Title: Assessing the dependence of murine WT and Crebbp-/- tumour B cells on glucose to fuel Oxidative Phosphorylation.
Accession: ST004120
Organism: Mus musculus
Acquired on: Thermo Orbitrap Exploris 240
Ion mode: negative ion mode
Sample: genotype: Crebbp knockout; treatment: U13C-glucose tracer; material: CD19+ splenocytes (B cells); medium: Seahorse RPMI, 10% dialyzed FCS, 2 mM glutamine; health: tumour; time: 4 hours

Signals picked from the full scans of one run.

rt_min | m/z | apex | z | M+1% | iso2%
8.19 | 548.151 | 2.0e5 | - | - | -
8.19 | 337.050 | 1.2e5 | 1 | 28 | -
8.19 | 250.020 | 8.0e4 | - | - | -
8.19 | 188.963 | 8.0e4 | - | - | -
8.19 | 327.997 | 7.5e4 | - | - | -
8.19 | 484.104 | 7.5e4 | - | - | -
8.19 | 506.098 | 7.5e4 | 1 | 37 | -
8.19 | 689.187 | 5.7e4 | - | - | -
8.19 | 154.087 | 3.5e4 | - | - | -
8.19 | 477.093 | 3.1e4 | - | - | -
8.19 | 213.150 | 3.1e4 | - | - | -
8.19 | 440.051 | 3.0e4 | - | - | -
8.21 | 74.025 | 5.7e5 | - | - | -
8.21 | 315.069 | 3.6e5 | - | - | -
8.21 | 331.046 | 3.3e5 | 1 | 20 | 18
8.21 | 245.971 | 2.8e5 | - | - | -
8.21 | 183.971 | 2.3e5 | - | - | -
8.21 | 568.222 | 2.0e5 | 1 | 29 | -
8.21 | 293.099 | 1.9e5 | 1 | 24 | -
8.21 | 318.091 | 1.5e5 | - | - | -
8.21 | 175.025 | 1.4e5 | - | - | -
8.21 | 353.028 | 1.3e5 | - | - | -
8.21 | 147.043 | 1.1e5 | - | - | -
8.21 | 165.058 | 1.1e5 | - | - | -
8.21 | 359.045 | 1.1e5 | - | - | -
8.21 | 526.156 | 9.2e4 | 1 | 36 | -
8.21 | 145.014 | 7.6e4 | - | - | -
8.21 | 265.148 | 5.6e4 | - | - | -
8.21 | 107.045 | 5.6e4 | - | - | -
8.21 | 542.132 | 5.5e4 | - | - | -
8.21 | 258.038 | 5.2e4 | - | - | -
8.21 | 360.144 | 5.1e4 | - | - | -
8.21 | 317.066 | 5.1e4 | - | - | -
8.21 | 186.041 | 5.1e4 | - | - | -
8.21 | 266.940 | 4.9e4 | - | - | -
8.21 | 317.057 | 4.6e4 | - | - | -
8.21 | 204.051 | 4.3e4 | - | - | -
8.21 | 396.166 | 4.3e4 | - | - | -
8.21 | 502.087 | 4.1e4 | - | - | -
8.21 | 311.114 | 4.0e4 | - | - | -
8.21 | 550.157 | 3.4e4 | - | - | -
8.21 | 78.919 | 3.4e4 | - | - | -
8.21 | 225.044 | 3.3e4 | - | - | -
8.22 | 110.985 | 3.6e5 | - | - | -
8.22 | 261.073 | 2.2e5 | - | - | -
8.22 | 280.020 | 1.7e5 | - | - | -
8.22 | 322.073 | 1.5e5 | - | - | -
8.22 | 484.116 | 1.4e5 | 1 | 25 | -
8.22 | 331.055 | 1.4e5 | 1 | 17 | -
8.22 | 500.081 | 1.1e5 | 1 | 25 | -
8.22 | 478.099 | 1.1e5 | - | - | -
8.22 | 189.040 | 6.4e4 | - | - | -
8.22 | 343.995 | 6.3e4 | - | - | -
8.22 | 353.037 | 5.8e4 | - | - | -
8.22 | 449.055 | 4.7e4 | - | - | -
8.22 | 522.062 | 4.7e4 | - | - | -
8.22 | 243.062 | 4.0e4 | - | - | -
8.22 | 244.023 | 3.8e4 | - | - | -
8.24 | 146.050 | 1.8e5 | - | - | -
8.24 | 214.049 | 1.2e5 | - | - | -
8.24 | 491.108 | 9.1e4 | - | - | -
8.24 | 76.031 | 9.0e4 | - | - | -
8.24 | 737.258 | 6.4e4 | - | - | -
8.24 | 549.154 | 5.1e4 | - | - | -
8.24 | 711.168 | 4.5e4 | - | - | -
8.25 | 184.002 | 6.6e4 | - | - | -
8.25 | 316.072 | 5.4e4 | - | - | -
8.25 | 307.115 | 5.3e4 | - | - | -
8.25 | 667.183 | 5.0e4 | - | - | -
8.25 | 319.094 | 3.5e4 | - | - | -
8.25 | 217.066 | 3.0e4 | - | - | -
8.27 | 202.003 | 1.5e5 | - | - | -
8.27 | 498.147 | 1.4e5 | 1 | 24 | -
8.27 | 709.236 | 7.6e4 | - | - | -
8.27 | 159.030 | 5.5e4 | - | - | -
8.27 | 304.115 | 4.2e4 | - | - | -
8.27 | 687.253 | 3.6e4 | - | - | -
8.27 | 155.045 | 3.1e4 | - | - | -
8.27 | 247.094 | 3.0e4 | - | - | -
8.28 | 267.072 | 8.2e4 | - | - | -
8.28 | 476.165 | 7.9e4 | - | - | -
8.28 | 520.129 | 4.7e4 | - | - | -
8.30 | 329.112 | 3.2e5 | 1 | 17 | -
8.30 | 540.200 | 1.4e5 | 1 | 21 | -
8.30 | 562.182 | 9.2e4 | - | - | -
8.30 | 407.089 | 4.6e4 | - | - | -
8.30 | 367.059 | 3.3e4 | - | - | -
8.31 | 351.094 | 3.1e5 | 1 | 13 | -
8.31 | 165.058 | 1.0e5 | - | - | -
8.31 | 206.047 | 1.0e5 | - | - | -
8.31 | 373.076 | 5.8e4 | - | - | -
8.31 | 659.231 | 3.9e4 | - | - | -
8.31 | 276.931 | 3.9e4 | - | - | -
8.31 | 250.037 | 3.8e4 | - | - | -
8.33 | 78.959 | 5.4e5 | - | - | -
8.33 | 534.160 | 1.2e5 | - | - | -
8.33 | 723.266 | 6.9e4 | - | - | -
8.33 | 471.089 | 5.8e4 | - | - | -
8.33 | 415.128 | 4.1e4 | - | - | -
8.33 | 118.952 | 3.9e4 | - | - | -
8.33 | 477.129 | 3.2e4 | - | - | -
8.33 | 299.044 | 3.0e4 | - | - | -
8.35 | 116.929 | 3.8e5 | - | - | -
8.35 | 180.952 | 8.5e4 | - | - | -
8.35 | 695.244 | 7.4e4 | - | - | -
8.35 | 286.014 | 5.3e4 | - | - | -
8.35 | 489.143 | 5.0e4 | - | - | -
8.35 | 717.227 | 4.9e4 | - | - | -
8.35 | 759.279 | 3.9e4 | - | - | -
8.35 | 278.047 | 3.9e4 | - | - | -
8.35 | 144.975 | 3.1e4 | - | - | -
8.35 | 266.041 | 3.1e4 | - | - | -
8.36 | 280.036 | 3.8e5 | - | - | -
8.36 | 349.120 | 3.8e5 | 1 | 11 | -
8.36 | 427.125 | 2.8e5 | 1 | 17 | -
8.36 | 548.191 | 2.4e5 | 1 | 16 | -
8.36 | 449.107 | 2.2e5 | 1 | 13 | -
8.36 | 576.213 | 1.6e5 | 1 | 19 | -
8.36 | 461.113 | 1.1e5 | - | - | -
8.36 | 136.962 | 5.4e4 | - | - | -
8.36 | 174.947 | 5.1e4 | - | - | -
8.36 | 644.179 | 4.9e4 | - | - | -
8.36 | 443.102 | 4.8e4 | - | - | -
8.36 | 632.173 | 4.7e4 | - | - | -
8.36 | 238.016 | 4.5e4 | - | - | -
8.36 | 570.173 | 4.2e4 | - | - | -
8.36 | 731.257 | 4.1e4 | - | - | -
8.36 | 483.094 | 3.9e4 | - | - | -
8.36 | 242.944 | 3.6e4 | - | - | -
8.36 | 132.025 | 3.6e4 | - | - | -
8.36 | 322.036 | 3.5e4 | - | - | -
8.36 | 167.035 | 3.5e4 | - | - | -
8.38 | 103.999 | 2.8e5 | - | - | -
8.38 | 122.985 | 1.4e5 | - | - | -
8.38 | 183.062 | 1.0e5 | - | - | -
8.38 | 168.043 | 9.7e4 | - | - | -
8.38 | 95.962 | 9.7e4 | - | - | -
8.38 | 365.125 | 8.5e4 | - | - | -
8.38 | 604.235 | 3.4e4 | - | - | -
8.38 | 228.064 | 3.2e4 | - | - | -
8.38 | 284.039 | 3.1e4 | - | - | -
8.39 | 520.144 | 1.8e5 | 1 | 17 | -
8.39 | 681.228 | 1.2e5 | - | - | -
8.39 | 301.065 | 1.1e5 | - | - | -
8.39 | 152.012 | 8.8e4 | - | - | -
8.39 | 359.060 | 4.4e4 | - | - | -
8.39 | 703.211 | 4.0e4 | - | - | -
8.39 | 645.216 | 3.8e4 | - | - | -
8.39 | 542.126 | 3.3e4 | - | - | -
8.41 | 337.078 | 3.4e5 | 1 | 18 | -
8.41 | 165.058 | 1.0e5 | - | - | -
8.41 | 709.250 | 8.9e4 | 1 | 32 | -
8.41 | 548.166 | 7.0e4 | - | - | -
8.41 | 814.266 | 5.7e4 | - | - | -
8.41 | 298.046 | 4.7e4 | - | - | -
8.41 | 353.043 | 4.5e4 | - | - | -
8.41 | 166.050 | 3.4e4 | - | - | -
8.42 | 631.200 | 2.4e5 | 1 | 28 | 21
8.42 | 526.184 | 1.5e5 | 1 | 28 | -
8.42 | 653.182 | 1.2e5 | 1 | 34 | -
8.42 | 486.080 | 6.1e4 | - | - | -
8.42 | 492.097 | 4.4e4 | - | - | -
8.42 | 318.106 | 3.7e4 | - | - | -
8.42 | 286.010 | 3.1e4 | - | - | -
8.42 | 156.030 | 3.0e4 | - | - | -
8.44 | 315.096 | 5.5e5 | 1 | 14 | 9
8.44 | 448.134 | 2.0e5 | 1 | 23 | 17
8.44 | 625.135 | 8.5e4 | 1 | 38 | -
8.44 | 619.118 | 6.1e4 | - | - | -
8.44 | 470.103 | 5.9e4 | - | - | -
8.44 | 842.288 | 4.2e4 | - | - | -
8.44 | 737.272 | 3.9e4 | - | - | -
8.44 | 864.270 | 3.5e4 | - | - | -
8.44 | 423.030 | 3.3e4 | - | - | -
8.45 | 231.955 | 3.2e5 | - | - | -
8.45 | 470.116 | 1.5e5 | 1 | 28 | -
8.45 | 143.976 | 1.1e5 | - | - | -
8.45 | 303.024 | 1.0e5 | - | - | -
8.45 | 265.068 | 7.2e4 | - | - | -
8.45 | 659.222 | 7.0e4 | 1 | 44 | -
8.45 | 393.074 | 6.8e4 | - | - | -
8.45 | 205.960 | 4.1e4 | - | - | -
8.45 | 116.007 | 4.0e4 | - | - | -
8.45 | 603.140 | 3.4e4 | - | - | -
8.47 | 290.060 | 1.9e5 | 1 | 15 | -
8.47 | 106.041 | 1.6e5 | - | - | -
8.47 | 681.204 | 1.4e5 | 1 | 30 | -
8.47 | 436.052 | 1.0e5 | 1 | 30 | -
8.47 | 133.027 | 8.1e4 | - | - | -
8.47 | 83.025 | 5.1e4 | - | - | -
8.47 | 236.004 | 4.7e4 | - | - | -
8.47 | 420.075 | 4.0e4 | - | - | -
8.47 | 442.056 | 3.7e4 | - | - | -
8.47 | 74.033 | 3.4e4 | - | - | -
8.47 | 139.040 | 3.0e4 | - | - | -
8.48 | 498.137 | 1.5e5 | 1 | 25 | 23
8.48 | 442.069 | 1.5e5 | 1 | 33 | 24
8.48 | 309.032 | 1.5e5 | 1 | 17 | -
8.48 | 303.015 | 9.9e4 | - | - | -
8.48 | 172.010 | 9.7e4 | - | - | -
8.48 | 458.034 | 6.3e4 | - | - | -
8.48 | 324.997 | 5.7e4 | - | - | -
8.48 | 514.102 | 5.3e4 | - | - | -
8.48 | 498.125 | 4.9e4 | - | - | -
8.48 | 346.128 | 4.5e4 | - | - | -
8.48 | 90.047 | 3.9e4 | - | - | -
8.48 | 709.226 | 3.5e4 | - | - | -
8.48 | 195.997 | 3.0e4 | - | - | -
8.50 | 187.988 | 1.7e5 | - | - | -
8.50 | 554.206 | 9.3e4 | 1 | 25 | -
8.50 | 89.044 | 7.1e4 | - | - | -
8.50 | 309.019 | 6.8e4 | - | - | -
8.50 | 251.989 | 4.3e4 | - | - | -
8.51 | 154.012 | 2.9e5 | 1 | 11 | 10
8.51 | 520.119 | 9.4e4 | - | - | -
8.51 | 331.014 | 4.6e4 | - | - | -
8.51 | 381.065 | 3.0e4 | - | - | -
8.53 | 305.995 | 1.6e5 | - | - | -
8.53 | 383.973 | 9.5e4 | - | - | -
8.53 | 321.074 | 3.9e4 | - | - | -
8.53 | 212.003 | 3.9e4 | - | - | -
8.53 | 169.986 | 3.8e4 | - | - | -
8.55 | 334.126 | 2.7e5 | 1 | 13 | -
8.55 | 365.100 | 2.0e5 | 1 | 17 | -
8.55 | 194.005 | 1.4e5 | - | - | -
8.55 | 165.058 | 1.0e5 | - | - | -
8.55 | 343.056 | 6.6e4 | - | - | -
8.55 | 227.980 | 6.1e4 | - | - | -
8.56 | 421.057 | 3.6e4 | - | - | -
8.58 | 259.976 | 4.6e4 | - | - | -
8.58 | 576.188 | 4.4e4 | - | - | -
8.58 | 293.952 | 3.7e4 | - | - | -
8.58 | 365.088 | 3.2e4 | - | - | -
8.58 | 167.053 | 3.0e4 | - | - | -
8.61 | 173.009 | 3.6e4 | - | - | -
8.62 | 267.049 | 3.6e4 | - | - | -
8.64 | 286.014 | 4.2e4 | - | - | -
8.64 | 235.170 | 3.6e4 | - | - | -
8.64 | 134.973 | 3.0e4 | - | - | -
8.66 | 78.919 | 3.2e4 | - | - | -
8.66 | 307.166 | 3.0e4 | - | - | -
8.67 | 240.023 | 6.9e4 | - | - | -
8.67 | 293.176 | 6.1e4 | - | - | -
8.67 | 288.058 | 5.0e4 | - | - | -
8.67 | 171.006 | 4.5e4 | - | - | -
8.67 | 235.121 | 3.8e4 | - | - | -
8.67 | 94.993 | 3.3e4 | - | - | -
8.67 | 220.936 | 3.2e4 | - | - | -
8.67 | 262.145 | 3.0e4 | - | - | -
8.69 | 95.980 | 2.0e5 | - | - | -
8.69 | 118.051 | 8.5e4 | - | - | -
8.69 | 258.921 | 6.0e4 | - | - | -
8.69 | 96.985 | 3.8e4 | - | - | -
8.69 | 133.051 | 3.7e4 | - | - | -
8.69 | 284.053 | 3.2e4 | - | - | -
8.70 | 487.100 | 6.0e4 | - | - | -
8.70 | 181.014 | 5.6e4 | - | - | -
8.70 | 174.962 | 4.8e4 | - | - | -
8.70 | 470.009 | 4.0e4 | - | - | -
8.70 | 80.917 | 3.9e4 | - | - | -
8.72 | 377.142 | 1.6e5 | - | - | -
8.72 | 122.025 | 1.4e5 | - | - | -
8.72 | 272.019 | 1.1e5 | - | - | -
8.72 | 355.098 | 9.9e4 | - | - | -
8.72 | 312.011 | 9.6e4 | - | - | -
8.72 | 310.902 | 9.1e4 | - | - | -
8.72 | 276.932 | 8.7e4 | - | - | -
8.72 | 290.029 | 7.0e4 | - | - | -
8.72 | 266.038 | 5.9e4 | - | - | -
8.72 | 170.102 | 4.6e4 | - | - | -
8.72 | 264.037 | 4.3e4 | - | - | -
8.72 | 421.168 | 3.7e4 | - | - | -
8.72 | 558.064 | 3.7e4 | - | - | -
8.72 | 366.035 | 3.3e4 | - | - | -
8.72 | 290.017 | 3.0e4 | - | - | -
8.73 | 76.970 | 4.1e5 | - | - | -
8.73 | 96.977 | 1.6e5 | - | - | -
8.73 | 165.058 | 9.5e4 | - | - | -
8.73 | 162.960 | 6.6e4 | - | - | -
8.73 | 229.083 | 5.3e4 | - | - | -
8.73 | 292.016 | 3.9e4 | - | - | -
8.73 | 371.966 | 3.2e4 | - | - | -
8.73 | 140.978 | 3.0e4 | - | - | -
8.75 | 235.954 | 1.3e5 | - | - | -
8.76 | 429.058 | 1.2e5 | - | - | -
8.76 | 298.914 | 5.2e4 | - | - | -
8.76 | 154.062 | 4.0e4 | - | - | -
8.76 | 167.053 | 3.3e4 | - | - | -
8.78 | 206.047 | 3.2e5 | 1 | 6 | -
8.78 | 323.029 | 2.1e5 | 1 | 12 | 10
8.78 | 328.045 | 2.0e5 | 1 | 10 | -
8.78 | 100.986 | 1.2e5 | - | - | -
8.78 | 250.037 | 1.1e5 | - | - | -
8.78 | 292.891 | 7.1e4 | - | - | -
8.78 | 155.947 | 6.6e4 | - | - | -
8.78 | 262.907 | 3.9e4 | - | - | -
8.80 | 154.947 | 5.7e5 | - | - | -
8.80 | 232.925 | 4.6e5 | - | - | -
8.80 | 173.957 | 3.2e5 | - | - | -
8.80 | 174.955 | 2.1e5 | - | - | -
8.80 | 343.063 | 1.6e5 | - | - | -
8.80 | 222.915 | 9.8e4 | - | - | -
8.80 | 253.050 | 8.4e4 | - | - | -
8.80 | 336.898 | 7.8e4 | 1 | 26 | -
8.80 | 208.935 | 7.8e4 | - | - | -
8.80 | 122.968 | 7.6e4 | - | - | -
8.80 | 313.931 | 7.1e4 | - | - | -
8.80 | 94.982 | 5.0e4 | - | - | -
8.80 | 210.932 | 3.3e4 | - | - | -
8.81 | 156.943 | 1.0e5 | - | - | -
8.81 | 194.940 | 6.8e4 | - | - | -
8.81 | 203.067 | 4.7e4 | - | - | -
8.81 | 312.972 | 4.4e4 | - | - | -
8.81 | 188.939 | 4.4e4 | - | - | -
8.81 | 258.038 | 3.3e4 | - | - | -
8.83 | 233.924 | 7.2e4 | - | - | -
8.83 | 406.902 | 6.9e4 | - | - | -
8.83 | 180.958 | 6.3e4 | - | - | -
8.83 | 234.921 | 4.7e4 | - | - | -
8.83 | 299.066 | 4.4e4 | - | - | -
8.83 | 80.012 | 4.3e4 | - | - | -
8.83 | 246.930 | 3.0e4 | - | - | -
8.84 | 239.017 | 1.9e5 | - | - | -
8.84 | 117.929 | 1.2e5 | - | - | -
8.84 | 268.071 | 9.7e4 | - | - | -
8.84 | 74.994 | 9.5e4 | - | - | -
8.84 | 634.077 | 7.6e4 | - | - | -
8.84 | 639.093 | 6.4e4 | - | - | -
8.84 | 318.061 | 5.3e4 | - | - | -
8.84 | 411.089 | 5.2e4 | - | - | -
8.84 | 628.057 | 5.2e4 | - | - | -
8.84 | 633.073 | 4.9e4 | - | - | -
8.84 | 260.999 | 3.6e4 | - | - | -
8.84 | 167.054 | 3.5e4 | - | - | -
8.86 | 612.095 | 4.4e5 | 1 | 19 | 28
8.86 | 617.111 | 3.6e5 | 1 | 16 | 18
8.86 | 606.074 | 3.1e5 | 1 | 19 | 13
8.86 | 611.091 | 2.1e5 | - | - | -
8.86 | 616.108 | 6.9e4 | - | - | -
8.86 | 609.085 | 6.5e4 | 1 | 52 | -
8.86 | 251.004 | 3.6e4 | - | - | -
8.86 | 302.533 | 3.5e4 | - | - | -
8.86 | 166.957 | 3.4e4 | - | - | -
8.86 | 308.052 | 3.2e4 | - | - | -
8.87 | 272.883 | 4.1e5 | - | - | -
8.87 | 195.906 | 4.0e5 | 1 | 6 | -
8.87 | 192.911 | 1.3e5 | - | - | -
8.87 | 273.883 | 9.0e4 | - | - | -
8.87 | 350.860 | 5.7e4 | - | - | -
8.87 | 210.029 | 5.1e4 | - | - | -
8.87 | 196.903 | 4.5e4 | - | - | -
8.87 | 328.925 | 3.9e4 | - | - | -
8.87 | 305.544 | 3.8e4 | - | - | -
8.92 | 166.051 | 3.5e4 | - | - | -
8.94 | 239.034 | 1.5e5 | - | - | -
8.94 | 165.058 | 8.7e4 | - | - | -
8.94 | 134.047 | 8.6e4 | - | - | -
8.94 | 243.028 | 3.2e4 | - | - | -
8.95 | 469.986 | 6.1e4 | - | - | -
8.95 | 147.020 | 5.4e4 | - | - | -
8.95 | 228.932 | 5.2e4 | - | - | -
8.95 | 412.074 | 4.0e4 | - | - | -
8.97 | 448.004 | 2.6e5 | 1 | 14 | 10
8.97 | 453.021 | 1.2e5 | 1 | 25 | -
8.97 | 466.002 | 9.0e4 | - | - | -
8.97 | 503.999 | 6.0e4 | - | - | -
8.97 | 659.093 | 5.9e4 | - | - | -
8.97 | 642.127 | 5.5e4 | - | - | -
8.97 | 140.966 | 4.3e4 | - | - | -
8.97 | 664.109 | 3.7e4 | - | - | -
8.98 | 463.969 | 4.0e4 | - | - | -
8.98 | 487.984 | 3.3e4 | - | - | -
8.98 | 475.003 | 3.0e4 | - | - | -
9.00 | 179.056 | 3.9e5 | 1 | 6 | -
9.00 | 637.110 | 8.7e4 | - | - | -
9.00 | 148.024 | 5.9e4 | - | - | -
9.00 | 185.076 | 4.6e4 | - | - | -
9.00 | 471.019 | 3.8e4 | - | - | -
9.00 | 193.014 | 3.7e4 | - | - | -
9.00 | 118.918 | 3.2e4 | - | - | -
9.01 | 219.984 | 6.0e4 | - | - | -
9.01 | 351.037 | 5.5e4 | - | - | -
9.03 | 329.055 | 1.5e5 | - | - | -
9.03 | 430.035 | 1.0e5 | - | - | -
9.03 | 589.023 | 9.9e4 | - | - | -
9.03 | 179.992 | 9.0e4 | - | - | -
9.03 | 373.081 | 7.3e4 | - | - | -
9.03 | 361.007 | 5.7e4 | - | - | -
9.03 | 267.958 | 5.3e4 | - | - | -
9.03 | 399.940 | 4.7e4 | - | - | -
9.03 | 103.031 | 3.7e4 | - | - | -
9.03 | 399.046 | 3.6e4 | - | - | -
9.03 | 402.972 | 3.3e4 | - | - | -
9.05 | 235.962 | 9.7e4 | - | - | -
9.05 | 340.960 | 7.4e4 | - | - | -
9.05 | 429.032 | 6.7e4 | - | - | -
9.05 | 260.089 | 6.4e4 | - | - | -
9.05 | 594.040 | 3.8e4 | - | - | -
9.05 | 389.047 | 3.2e4 | - | - | -
9.05 | 514.088 | 3.0e4 | - | - | -
